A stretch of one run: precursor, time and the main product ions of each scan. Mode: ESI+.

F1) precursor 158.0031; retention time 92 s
125.002   100%, 106.992   63%, 97.008   43%,
78.997   15%

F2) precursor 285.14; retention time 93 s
281.186   21%, 274.952   4%, 270.961   22%,
266.163   4%, 261.956   10%, 258.958   6%,
256.964   22%, 251.139   4%, 248.152   7%,
247.959   22%, 246.117   5%, 245.114   100%,
235.144   6%, 233.128   4%, 230.090   12%,
228.087   6%, 197.092   4%, 186.100   19%

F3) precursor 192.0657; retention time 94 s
192.065   10%, 174.055   42%, 164.071   4%,
160.087   9%, 156.077   6%, 150.055   24%,
146.060   100%, 136.076   3%, 132.045   15%,
118.066   3%, 110.071   4%, 104.050   14%,
99.008   15%, 94.065   29%, 86.097   5%

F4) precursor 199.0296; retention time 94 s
176.014   29%, 158.003   45%, 125.003   100%,
106.992   41%, 97.008   19%, 78.997   4%

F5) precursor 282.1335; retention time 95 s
282.134   100%, 264.122   3%, 254.004   5%,
247.959   4%, 240.123   6%, 236.129   28%,
235.993   7%, 224.092   12%, 222.962   6%,
212.932   4%, 194.118   10%, 191.107   5%,
178.087   14%, 152.107   8%, 151.076   8%,
149.096   9%, 120.081   4%, 88.076   5%

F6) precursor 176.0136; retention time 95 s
176.013   13%, 158.003   24%, 148.018   4%,
125.002   100%, 106.992   42%, 97.008   26%,
78.997   5%

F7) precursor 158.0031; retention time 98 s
125.002   100%, 106.992   67%, 97.008   47%,
78.997   17%

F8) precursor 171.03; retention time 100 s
148.019   100%, 130.008   57%, 120.024   45%,
102.013   3%, 97.008   78%, 78.997   10%

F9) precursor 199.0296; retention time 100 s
176.014   28%, 158.003   43%, 125.003   100%,
106.992   41%, 97.008   19%, 78.997   4%

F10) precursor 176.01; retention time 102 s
176.013   13%, 158.003   25%, 148.018   4%,
125.002   100%, 106.992   44%, 97.008   27%,
78.997   5%

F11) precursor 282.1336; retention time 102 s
282.134   100%, 254.004   2%, 240.124   6%,
236.129   30%, 235.993   4%, 224.092   13%,
222.961   4%, 222.113   3%, 212.933   2%,
194.118   10%, 191.107   5%, 178.087   16%,
160.076   4%, 151.076   10%, 149.096   8%,
132.081   3%, 105.070   3%, 88.076   4%

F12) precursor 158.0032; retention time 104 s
125.002   100%, 106.992   63%, 97.008   45%,
78.997   16%

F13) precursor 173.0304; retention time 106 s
150.014   100%, 149.941   6%, 132.004   20%,
122.019   64%, 100.076   4%, 99.003   11%,
97.008   3%

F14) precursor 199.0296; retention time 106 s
176.014   29%, 158.003   44%, 125.003   100%,
106.992   41%, 97.008   18%, 78.997   4%

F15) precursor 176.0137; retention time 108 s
176.013   13%, 158.003   24%, 148.018   4%,
125.002   100%, 106.992   44%, 97.008   27%,
78.997   5%

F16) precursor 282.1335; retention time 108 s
282.134   100%, 264.123   2%, 259.061   6%,
240.123   7%, 236.128   30%, 235.993   2%,
224.092   13%, 222.113   3%, 218.118   3%,
194.118   11%, 191.107   6%, 178.087   15%,
176.107   2%, 160.076   3%, 151.076   8%,
149.096   9%, 132.081   2%, 105.070   2%

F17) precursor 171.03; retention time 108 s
148.019   100%, 130.008   56%, 120.024   44%,
102.013   3%, 97.008   76%, 78.997   10%

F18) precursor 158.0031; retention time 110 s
125.002   100%, 106.992   64%, 97.008   46%,
78.997   16%

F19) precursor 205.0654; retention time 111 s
205.066   5%, 195.081   4%, 181.951   4%,
165.034   100%, 163.941   5%, 147.023   43%,
137.039   25%, 125.003   12%, 106.992   5%,
97.008   36%, 78.997   5%

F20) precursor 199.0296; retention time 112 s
176.014   29%, 158.003   43%, 125.003   100%,
106.992   40%, 97.008   18%, 78.997   4%

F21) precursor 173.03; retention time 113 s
150.014   100%, 149.941   5%, 132.004   20%,
122.019   65%, 99.003   11%, 97.008   3%

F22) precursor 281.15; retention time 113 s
281.150   100%, 264.123   4%, 264.087   3%,
263.139   19%, 263.103   5%, 245.129   21%,
235.146   5%, 235.108   3%, 194.966   3%,
182.082   19%, 165.055   8%, 136.076   94%,
123.079   21%, 122.072   6%, 121.065   3%,
120.081   5%, 119.050   5%, 91.054   6%

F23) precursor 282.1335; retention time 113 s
282.133   100%, 264.122   2%, 259.062   6%,
240.123   6%, 236.128   31%, 224.092   13%,
222.113   3%, 218.118   3%, 194.118   11%,
191.107   6%, 178.086   16%, 176.107   3%,
160.076   4%, 151.076   9%, 149.096   9%,
132.081   3%, 107.086   2%, 105.070   2%

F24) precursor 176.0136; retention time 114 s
176.013   13%, 158.003   23%, 148.018   4%,
125.002   100%, 106.992   42%, 97.008   26%,
78.997   5%

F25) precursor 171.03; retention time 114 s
148.019   100%, 130.008   57%, 120.024   46%,
97.008   77%, 78.997   9%

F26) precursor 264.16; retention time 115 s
264.159   100%, 261.956   3%, 256.964   9%,
254.003   3%, 247.959   11%, 246.112   3%,
240.972   20%, 235.993   5%, 222.961   87%,
196.097   16%, 194.966   3%, 181.146   3%,
178.971   13%

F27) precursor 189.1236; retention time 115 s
166.029   4%, 143.118   44%, 132.102   68%,
86.097   100%

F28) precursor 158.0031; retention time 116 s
125.002   100%, 106.992   62%, 97.008   46%,
78.997   15%

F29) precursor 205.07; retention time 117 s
205.066   5%, 195.081   3%, 165.034   100%,
147.023   46%, 137.039   26%, 125.003   11%,
106.992   5%, 97.008   35%, 78.997   5%

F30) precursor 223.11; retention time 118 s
196.982   4%, 194.966   17%, 178.971   100%,
166.971   7%, 165.034   10%, 150.976   3%,
147.023   4%, 120.081   34%

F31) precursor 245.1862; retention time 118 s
245.186   100%, 227.176   11%, 210.149   4%,
209.165   24%, 117.139   7%, 111.044   3%,
100.112   99%, 86.097   5%, 83.086   4%

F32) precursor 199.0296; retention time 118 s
176.014   28%, 158.003   43%, 125.003   100%,
106.992   41%, 97.008   19%, 78.997   4%

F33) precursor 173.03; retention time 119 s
150.014   100%, 149.941   4%, 132.004   19%,
122.019   65%, 99.003   11%, 97.008   3%

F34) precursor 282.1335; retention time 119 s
282.133   100%, 264.123   2%, 259.062   3%,
240.123   6%, 236.128   31%, 224.092   14%,
222.113   3%, 218.118   3%, 194.118   11%,
191.107   7%, 178.086   16%, 176.107   2%,
160.076   3%, 151.076   10%, 149.096   9%,
132.081   3%, 107.086   2%, 105.070   3%

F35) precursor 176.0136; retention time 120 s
176.013   14%, 158.003   24%, 148.018   4%,
125.002   100%, 106.992   43%, 97.008   27%,
78.997   5%

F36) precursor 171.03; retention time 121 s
148.019   100%, 130.008   56%, 120.024   45%,
97.008   78%, 78.997   9%

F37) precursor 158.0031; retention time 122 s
125.002   100%, 106.992   62%, 97.008   46%,
78.997   15%

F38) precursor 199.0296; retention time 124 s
176.014   28%, 158.003   43%, 125.003   100%,
106.992   41%, 97.008   19%, 78.997   4%

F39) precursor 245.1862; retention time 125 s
245.186   100%, 227.176   11%, 210.149   4%,
209.165   24%, 117.139   7%, 100.112   96%,
83.086   5%

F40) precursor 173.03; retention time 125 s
150.014   100%, 149.941   4%, 132.004   20%,
122.019   63%, 99.003   11%, 97.008   3%

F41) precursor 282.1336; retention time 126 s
282.133   100%, 264.120   2%, 240.123   6%,
236.128   30%, 224.092   15%, 222.113   3%,
218.118   2%, 194.118   11%, 191.107   6%,
178.087   15%, 176.107   2%, 160.076   3%,
151.076   10%, 149.096   10%, 132.081   3%,
111.080   3%, 107.086   2%, 105.070   2%

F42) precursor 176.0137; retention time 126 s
176.013   13%, 158.003   23%, 148.018   4%,
125.002   100%, 106.992   42%, 97.008   26%,
78.997   5%

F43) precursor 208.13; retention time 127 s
208.133   39%, 184.969   100%, 174.985   28%,
173.982   6%, 166.971   4%, 149.060   5%,
131.049   11%, 107.049   4%, 103.054   5%

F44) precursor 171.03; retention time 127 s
148.019   100%, 130.008   55%, 120.024   46%,
97.008   77%, 78.997   9%

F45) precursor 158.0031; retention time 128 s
125.002   100%, 106.992   60%, 97.008   45%,
78.997   15%

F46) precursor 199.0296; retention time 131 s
176.014   27%, 158.003   43%, 125.003   100%,
106.992   42%, 97.008   19%, 78.997   4%

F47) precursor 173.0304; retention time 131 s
150.014   100%, 149.941   3%, 132.004   19%,
122.019   64%, 99.003   11%, 97.008   3%

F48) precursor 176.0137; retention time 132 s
176.013   14%, 158.003   24%, 148.018   4%,
125.002   100%, 106.992   42%, 97.008   27%,
78.997   5%

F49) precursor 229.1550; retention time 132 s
229.155   31%, 203.972   4%, 116.071   100%,
86.097   65%

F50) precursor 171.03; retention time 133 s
148.019   100%, 130.008   57%, 120.024   45%,
102.013   3%, 97.008   79%, 78.997   10%

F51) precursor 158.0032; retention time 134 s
125.002   100%, 106.992   60%, 97.008   44%,
78.997   16%

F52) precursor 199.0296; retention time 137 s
176.014   27%, 158.003   43%, 125.003   100%,
106.992   41%, 97.008   18%, 78.997   4%

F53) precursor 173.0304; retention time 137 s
150.014   100%, 132.004   19%, 122.019   64%,
99.003   11%, 97.008   3%

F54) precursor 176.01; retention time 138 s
176.013   14%, 158.003   23%, 148.018   4%,
125.002   100%, 106.992   41%, 97.008   27%,
78.997   5%

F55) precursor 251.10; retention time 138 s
251.103   3%, 240.972   24%, 222.961   100%,
194.966   5%, 178.971   31%, 146.060   56%,
88.039   13%

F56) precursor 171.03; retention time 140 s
148.019   100%, 130.008   57%, 120.024   46%,
102.013   3%, 97.008   80%, 78.997   11%

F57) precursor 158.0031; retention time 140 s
125.002   100%, 106.992   59%, 97.008   44%,
78.997   14%

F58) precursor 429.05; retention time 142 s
429.051   9%, 245.113   100%, 230.090   16%,
209.092   5%, 186.100   25%, 137.071   3%

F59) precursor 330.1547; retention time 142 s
330.153   44%, 312.144   100%, 294.133   54%,
276.123   23%, 266.139   84%, 248.128   81%,
230.118   17%, 220.134   24%, 217.119   19%,
202.123   31%, 200.092   20%, 152.071   11%,
148.061   22%, 147.081   10%, 130.050   12%,
119.086   13%, 116.071   10%, 86.097   12%

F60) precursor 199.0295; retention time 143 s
176.014   28%, 158.003   43%, 125.003   100%,
106.992   41%, 97.008   18%, 78.997   4%

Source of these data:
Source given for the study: Pseudonitzschia
MS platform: Q-Exactive
Sample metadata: extract: unfiltered; material: coastal seawater dissolved organic matter; setting: coastal seawater site
Data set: Pseudonitzschia Metabolomes
Accession: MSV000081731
